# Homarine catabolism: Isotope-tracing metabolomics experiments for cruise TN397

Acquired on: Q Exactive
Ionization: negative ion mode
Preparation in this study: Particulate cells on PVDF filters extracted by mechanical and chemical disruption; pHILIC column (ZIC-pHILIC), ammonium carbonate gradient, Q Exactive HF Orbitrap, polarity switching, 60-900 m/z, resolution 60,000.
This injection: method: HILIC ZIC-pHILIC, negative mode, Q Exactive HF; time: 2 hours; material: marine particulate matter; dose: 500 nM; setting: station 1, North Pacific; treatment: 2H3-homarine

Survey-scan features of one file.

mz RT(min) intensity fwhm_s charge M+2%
107.0369 2.11 2.2e5 21 - -
200.0938 2.11 2.2e5 10 - -
123.0666 2.11 2.2e5 19 - -
165.0774 2.11 2.0e5 41 - -
174.0779 2.11 2.0e5 22 - -
94.0400 2.11 2.0e5 6 - -
160.0621 2.11 1.9e5 13 - -
158.0464 2.11 1.8e5 12 - -
114.0186 2.11 1.7e5 36 - -
184.0623 2.11 1.6e5 11 - -
73.0157 2.11 1.5e5 16 - -
127.0503 2.11 1.5e5 25 - -
138.0300 2.11 1.5e5 17 - -
191.0933 2.11 1.3e5 12 - -
80.0242 2.11 1.3e5 7 - -
188.0934 2.11 1.2e5 21 - -
158.0716 2.11 1.1e5 12 - -
176.0824 2.11 1.0e5 20 - -
199.0734 2.11 9.9e4 11 - -
176.0572 2.11 9.1e4 30 - -
139.0616 2.11 8.2e4 8 - -
115.0138 2.11 8.0e4 21 - -
164.0572 2.11 8.0e4 13 - -
200.0573 2.11 7.3e4 39 - -
122.0543 2.11 7.3e4 12 - -
252.1006 2.11 5.7e4 16 - -
255.1000 2.11 5.0e4 17 - -
199.0992 2.11 4.3e4 8 - -
115.0025 2.11 4.1e4 16 - -
61.0174 2.13 4.6e5 4 - -
115.0390 2.13 1.9e5 8 - -
160.0508 2.13 1.9e5 13 - -
61.0033 2.13 1.5e5 13 - -
174.0667 2.13 1.3e5 6 - -
119.0353 2.13 1.0e5 36 - -
125.0710 2.13 9.8e4 32 - -
218.1047 2.13 9.4e4 39 - -
192.0886 2.13 8.8e4 8 - -
158.0351 2.13 7.8e4 15 - -
214.0792 2.13 7.3e4 14 - -
135.0190 2.13 6.2e4 10 - -
177.0411 2.13 6.1e4 10 - -
199.1700 2.13 5.7e4 63 - -
134.0458 2.13 5.7e4 15 - -
214.1093 2.13 5.2e4 6 - -
193.1077 2.14 1.1e5 7 - -
61.0040 2.14 8.0e4 7 - -
221.1544 2.14 6.8e4 14 - -
101.0596 2.16 4.6e5 4 - -
215.6197 2.16 1.5e5 15 - -
179.0344 2.16 7.8e4 5 - -
114.9352 2.17 6.8e4 33 - -
189.0889 2.17 6.5e4 21 - -
97.0032 2.17 5.8e4 30 - -
162.9022 2.19 9.7e4 6 - -
283.1188 2.19 9.4e4 11 - -
229.0843 2.20 6.4e4 20 - -
131.0434 2.20 6.0e4 14 - -
180.0773 2.20 4.0e4 5 - -
225.0892 2.22 1.6e5 12 - -
93.0177 2.22 1.6e5 5 - -
119.0478 2.22 6.1e4 14 - -
93.0002 2.23 4.4e5 5 - -
74.9896 2.23 3.4e5 5 - -
92.0206 2.23 3.1e5 5 - -
187.0613 2.23 2.2e5 9 - -
225.1608 2.23 1.4e5 6 - -
91.9560 2.23 8.7e4 5 - -
227.0567 2.23 6.5e4 8 - -
227.0925 2.23 5.6e4 10 - -
127.0390 2.23 5.1e4 6 - -
217.0721 2.23 4.1e4 11 - -
84.0079 2.25 2.1e5 35 - -
199.0612 2.25 1.8e5 13 - -
214.0808 2.25 1.2e5 31 - -
156.9957 2.25 1.1e5 5 - -
61.0268 2.25 1.1e5 19 - -
158.0815 2.25 8.8e4 5 - -
129.0299 2.25 7.2e4 12 - -
140.0706 2.25 4.0e4 5 - -
143.0704 2.26 1.0e5 11 - -
61.0056 2.26 1.0e5 10 - -
349.2025 2.26 6.6e4 5 - -
363.1816 2.26 4.8e4 8 - -
117.0547 2.28 3.9e5 4 - -
245.0669 2.28 2.8e5 4 - -
417.2286 2.28 2.1e5 5 - -
92.0324 2.28 2.1e5 36 - -
133.0590 2.28 1.9e5 21 - -
173.0459 2.28 1.8e5 6 - -
201.0773 2.28 1.6e5 19 - -
146.0544 2.28 1.4e5 8 - -
117.0197 2.28 1.4e5 6 - -
203.0931 2.28 1.3e5 6 - -
99.0440 2.28 1.1e5 5 - -
96.0444 2.28 9.0e4 46 - -
159.1019 2.28 8.8e4 4 - -
216.1076 2.28 8.3e4 6 - -
108.0322 2.28 8.2e4 5 - -
176.0459 2.28 8.1e4 12 - -
149.0712 2.28 7.6e4 5 - -
187.0979 2.28 7.1e4 21 - -
183.1022 2.28 7.0e4 7 - -
243.0998 2.28 7.0e4 27 - -
242.1045 2.28 6.7e4 11 - -
124.0587 2.28 6.4e4 18 - -
105.9826 2.28 6.4e4 7 - -
141.0660 2.28 6.2e4 22 - -
241.0845 2.28 5.9e4 18 - -
111.0440 2.28 5.7e4 11 - -
93.0193 2.28 5.7e4 11 - -
248.7666 2.28 5.6e4 11 - -
223.0736 2.28 5.5e4 6 - -
207.1023 2.30 4.8e5 5 2 -
357.0618 2.30 3.5e5 4 - -
129.0547 2.30 3.0e5 5 - -
99.0076 2.30 1.6e5 5 - -
215.0998 2.30 1.4e5 5 - -
182.0941 2.30 1.3e5 5 - -
186.1142 2.30 8.5e4 4 - -
174.0966 2.30 8.0e4 9 - -
227.1048 2.30 8.0e4 10 - -
211.0972 2.30 7.7e4 5 - -
152.9855 2.30 7.4e4 7 - -
201.1022 2.30 7.1e4 6 - -
190.0921 2.30 6.1e4 5 - -
113.0233 2.30 5.8e4 15 - -
365.1976 2.30 5.2e4 4 - -
101.0233 2.31 7.5e4 48 - -
109.0284 2.31 4.6e4 8 - -
90.9701 2.39 6.0e4 15 - -
215.0095 2.39 5.0e4 21 - -
127.0026 2.40 4.7e4 12 - -
74.9926 2.40 4.3e4 5 - -
61.9981 2.42 1.5e5 240 - -
213.0736 2.42 1.2e5 23 - -
336.3275 2.43 6.7e4 26 - -
206.0465 2.43 4.3e4 13 - -
61.0016 2.45 3.6e5 7 - -
211.9120 2.45 4.7e4 7 - -
164.0571 2.46 4.9e4 10 - -
108.0322 2.46 4.4e4 7 - -
103.0290 2.48 5.0e4 17 - -
102.0549 2.49 1.8e5 341 - -
248.7666 2.49 4.9e4 6 - -
91.0389 2.51 5.1e4 22 - -
135.9441 2.52 5.1e5 23 - -
154.9978 2.52 7.1e4 7 - -
85.0031 2.52 6.5e4 30 - -
159.0303 2.54 5.3e4 7 - -
66.0166 2.55 5.7e4 12 - -
146.0463 2.57 5.9e4 9 - -
117.0196 2.58 1.1e5 11 - -
200.0573 2.58 4.7e4 15 - -
96.0192 2.58 4.7e4 18 - -
115.0138 2.58 4.2e4 5 - -
207.0877 2.60 8.4e4 25 - -
139.0616 2.60 6.5e4 22 - -
230.1047 2.60 5.6e4 14 - -
115.0057 2.60 5.4e4 43 - -
158.0351 2.60 5.3e4 10 - -
97.0032 2.60 5.2e4 26 - -
255.0998 2.60 5.1e4 22 - -
180.0774 2.60 4.1e4 9 - -
108.0323 2.61 4.7e4 4 - -
91.0389 2.63 4.4e4 9 - -
61.0359 2.66 1.2e5 29 - -
122.0237 2.66 7.3e4 21 - -
243.1000 2.68 5.3e4 8 - -
116.9334 2.69 1.0e5 7 - -
337.9064 2.69 7.9e4 5 - -
117.0546 2.69 7.3e4 11 - -
170.9962 2.71 7.7e4 33 - -
176.0822 2.71 7.0e4 15 - -
116.0343 2.71 6.6e4 27 - -
137.0711 2.71 5.0e4 9 - -
148.0701 2.71 4.7e4 11 - -
148.0872 2.71 4.3e4 7 - -
89.0133 2.72 2.5e5 21 - -
114.9352 2.72 2.4e5 9 - -
84.0079 2.72 2.0e5 28 - -
214.0806 2.72 9.0e4 18 - -
61.0271 2.72 8.1e4 28 - -
107.0604 2.72 7.4e4 9 - -
151.0505 2.72 7.2e4 30 - -
227.1048 2.72 6.3e4 18 - -
178.0616 2.72 6.1e4 16 - -
218.1046 2.72 5.5e4 26 - -
239.1129 2.72 4.7e4 45 - -
265.1295 2.74 7.2e4 11 - -
224.0942 2.74 4.3e4 6 - -
115.0138 2.75 4.0e4 9 - -
237.0891 2.77 5.5e4 23 - -
109.9409 2.77 5.0e4 27 - -
178.0728 2.78 6.1e4 25 - -
123.0299 2.78 4.7e4 6 - -
93.0196 2.78 4.6e4 20 - -
162.0301 2.78 4.1e4 10 - -
61.0042 2.80 8.9e4 26 - -
164.0652 2.80 5.0e4 12 - -
103.0290 2.80 4.6e4 18 - -
170.0466 2.81 5.7e4 16 - -
119.0478 2.81 5.5e4 34 - -
124.0584 2.81 5.3e4 7 - -
108.0444 2.81 5.0e4 25 - -
189.0889 2.81 4.7e4 15 - -
211.9123 2.81 4.1e4 5 - -
96.9763 2.83 1.2e5 54 - -
214.0801 2.84 8.8e4 8 - -
146.9651 2.84 4.1e4 7 - -
61.0011 2.86 4.1e5 7 - -
221.1541 2.86 4.8e4 10 - -
95.9749 2.87 5.8e4 29 - -
164.0569 2.87 5.1e4 6 - -
93.0276 2.90 6.8e4 37 - -
154.0613 2.90 6.3e4 26 - -
113.0233 2.90 4.2e4 7 - -
114.9352 2.92 1.2e5 21 - -
110.0712 2.92 6.4e4 29 - -
149.0541 2.92 5.8e4 25 - -
91.0389 2.93 5.1e4 15 - -
117.0546 2.93 4.6e4 6 - -
207.0880 2.95 4.2e4 8 - -
66.0166 2.97 6.1e4 11 - -
208.1101 2.97 5.7e4 17 - -
61.0165 2.98 5.2e5 5 - -
61.0270 3.00 1.0e5 18 - -
172.0702 3.00 5.4e4 7 - -
61.0174 3.01 5.4e5 5 - -
117.0195 3.01 1.4e5 11 - -
99.0553 3.01 6.6e4 18 - -
132.0387 3.01 6.2e4 5 - -
133.9908 3.01 4.9e4 7 - -
92.0130 3.01 4.7e4 14 - -
218.1047 3.04 7.6e4 8 - -
230.1048 3.04 6.3e4 9 - -
241.0842 3.04 6.0e4 15 - -
99.0076 3.04 4.5e4 11 - -
229.0844 3.04 4.1e4 12 - -
82.9598 3.06 8.5e4 67 - -
61.0069 3.06 4.5e4 6 - -
221.1543 3.06 4.5e4 15 - -
125.0346 3.07 4.6e5 13 - -
99.0189 3.07 4.5e5 10 - -
69.0082 3.07 3.9e5 18 - -
121.0397 3.07 3.2e5 26 - -
113.0346 3.07 3.2e5 4 - -
140.0456 3.07 2.3e5 5 - -
85.0032 3.07 2.3e5 6 - -
137.0347 3.07 2.3e5 52 - -
84.0079 3.07 2.2e5 13 - -
96.0080 3.07 2.2e5 5 - -
72.9919 3.07 2.2e5 5 - -
138.0299 3.07 2.0e5 5 - -
139.0504 3.07 1.8e5 4 - -
120.0193 3.07 1.8e5 4 - -
94.0399 3.07 1.8e5 13 - -
213.0888 3.07 1.6e5 26 - -
137.0459 3.07 1.6e5 13 - -
88.0029 3.07 1.6e5 8 - -
93.0447 3.07 1.5e5 7 - -
151.0616 3.07 1.5e5 17 - -
112.0505 3.07 1.5e5 8 - -
179.0568 3.07 1.5e5 5 - -
112.0393 3.07 1.4e5 8 - -
85.0395 3.07 1.4e5 10 - -
115.0502 3.07 1.4e5 9 - -
166.0616 3.07 1.4e5 21 - -
123.0189 3.07 1.3e5 11 - -
126.0299 3.07 1.3e5 6 - -
191.0567 3.07 1.2e5 9 - -
129.0296 3.07 1.1e5 5 - -
164.0652 3.07 1.0e5 5 - -
178.0615 3.07 1.0e5 15 - -
200.0573 3.07 9.2e4 14 - -
176.0571 3.07 9.0e4 12 - -
128.0343 3.07 8.0e4 25 - -
123.0302 3.07 8.0e4 6 - -
93.0197 3.07 7.9e4 15 - -
100.0029 3.07 7.8e4 16 - -
189.0887 3.07 6.8e4 5 - -
126.0663 3.07 6.6e4 15 - -
199.0617 3.07 6.3e4 6 - -
237.0890 3.07 6.2e4 9 - -
152.0821 3.07 5.7e4 7 - -
124.0584 3.07 5.6e4 11 - -
205.0727 3.07 5.1e4 7 - -
185.0461 3.07 5.0e4 9 - -
176.0935 3.07 4.6e4 31 - -
110.0236 3.09 1.1e5 7 - -
147.0555 3.09 6.5e4 7 - -
117.0910 3.10 7.9e4 46 - -
239.1399 3.10 7.5e4 70 - -
157.0113 3.10 6.4e4 22 - -
136.9904 3.12 7.0e4 21 - -
116.0343 3.12 6.8e4 22 - -
115.0057 3.12 6.0e4 25 - -
109.9409 3.12 6.0e4 4 - -
61.0011 3.13 3.9e5 4 - -
61.1153 3.13 2.1e5 29 - -
134.0462 3.15 4.9e4 13 - -
171.1383 3.16 6.9e4 28 - -
170.9961 3.16 5.3e4 15 - -
238.1276 3.18 6.2e4 21 - -
75.0076 3.19 5.4e5 199 - -
214.0808 3.19 1.4e5 18 - -
226.9616 3.19 5.3e4 25 - -
61.0175 3.22 5.2e5 5 - -
61.0361 3.22 9.7e4 25 - -
139.9372 3.22 6.2e4 24 - -
248.7660 3.24 7.4e4 16 - -
147.0555 3.24 6.3e4 14 - -
243.0998 3.25 6.4e4 37 - -
122.0543 3.25 5.1e4 14 - -
237.0891 3.25 4.8e4 8 - -
227.1046 3.25 4.6e4 21 - -
119.0479 3.25 4.5e4 11 - -
192.0887 3.25 4.3e4 11 - -
131.0434 3.27 6.2e4 30 - -
104.0243 3.28 2.1e5 6 - -
117.0196 3.28 1.2e5 5 - -
213.0888 3.28 9.8e4 10 - -
187.0814 3.28 6.3e4 7 - -
99.0552 3.28 6.2e4 25 - -
115.0138 3.28 4.8e4 8 - -
124.0344 3.28 4.3e4 14 - -
107.0604 3.28 4.1e4 8 - -
158.0544 3.30 7.3e4 9 - -
473.2828 3.31 6.4e4 30 - -
170.9962 3.33 8.2e4 14 - -
158.0351 3.33 5.5e4 5 - -
249.1785 3.33 5.5e4 6 - -
180.0774 3.33 4.4e4 10 - -
114.9351 3.34 1.2e5 11 - -
79.9562 3.36 4.7e4 12 - -
337.9062 3.38 4.1e4 8 - -
93.0194 3.42 6.1e4 6 - -
80.0107 3.42 4.1e4 10 - -
61.1153 3.44 2.2e5 8 - -
61.0270 3.45 9.6e4 9 - -
137.0710 3.45 4.6e4 6 - -
239.1128 3.47 5.0e4 26 - -
107.0603 3.47 4.3e4 5 - -
96.9837 3.48 4.2e4 5 - -
91.0389 3.50 5.3e4 4 - -
114.0550 3.50 4.5e4 23 - -
110.9746 3.51 2.4e5 14 - -
114.9351 3.51 8.5e4 7 - -
124.0356 3.53 4.9e4 7 - -
249.9701 3.54 2.2e5 206 - -
134.0544 3.54 7.9e4 46 - -
141.0660 3.54 4.4e4 16 - -
311.1687 3.56 6.1e4 16 - -
122.0543 3.56 4.6e4 7 - -
221.1543 3.57 5.1e4 13 - -
116.9334 3.57 5.0e4 22 - -
238.1274 3.57 4.6e4 6 - -
117.0195 3.59 1.4e5 8 - -
108.0444 3.59 8.5e4 61 - -
179.0932 3.59 7.1e4 5 - -
227.1047 3.59 6.4e4 23 - -
172.0702 3.59 5.0e4 30 - -
187.0983 3.59 4.3e4 8 - -
135.0384 3.59 4.2e4 5 - -
61.9863 3.60 1.1e5 14 - -
122.0237 3.60 9.5e4 13 - -
189.0888 3.60 6.1e4 10 - -
147.0555 3.60 5.8e4 29 - -
249.0982 3.60 5.0e4 16 - -
82.9530 3.62 2.8e5 8 - -
84.9500 3.62 9.2e4 10 - -
135.0190 3.62 5.5e4 21 - -
61.0272 3.63 1.0e5 18 - -
132.0193 3.65 7.0e4 28 - -
88.0393 3.68 6.3e4 19 - -
126.0663 3.69 6.4e4 25 - -
157.0115 3.69 5.8e4 8 - -
116.0343 3.69 5.1e4 16 - -
108.0322 3.69 4.9e4 22 - -
92.0324 3.71 1.9e5 53 - -
73.0157 3.71 1.7e5 13 - -
117.0195 3.71 1.2e5 9 - -
158.0715 3.71 1.1e5 37 - -
196.0624 3.71 9.1e4 41 - -
91.0389 3.71 6.2e4 23 - -
158.0544 3.71 5.8e4 8 - -
175.0982 3.71 5.7e4 13 - -
222.9698 3.71 4.5e4 9 - -
79.9562 3.71 4.1e4 8 - -
134.0714 3.72 2.8e5 35 - -
108.0386 3.72 1.4e5 9 - -
191.0932 3.72 1.3e5 41 - -
155.0011 3.72 1.1e5 16 - -
119.0352 3.72 1.0e5 16 - -
139.0616 3.72 8.6e4 52 - -
119.0478 3.72 8.4e4 17 - -
237.0891 3.72 6.8e4 35 - -
96.9837 3.72 5.8e4 9 - -
162.0665 3.74 3.9e5 32 - -
121.0397 3.74 3.0e5 41 - -
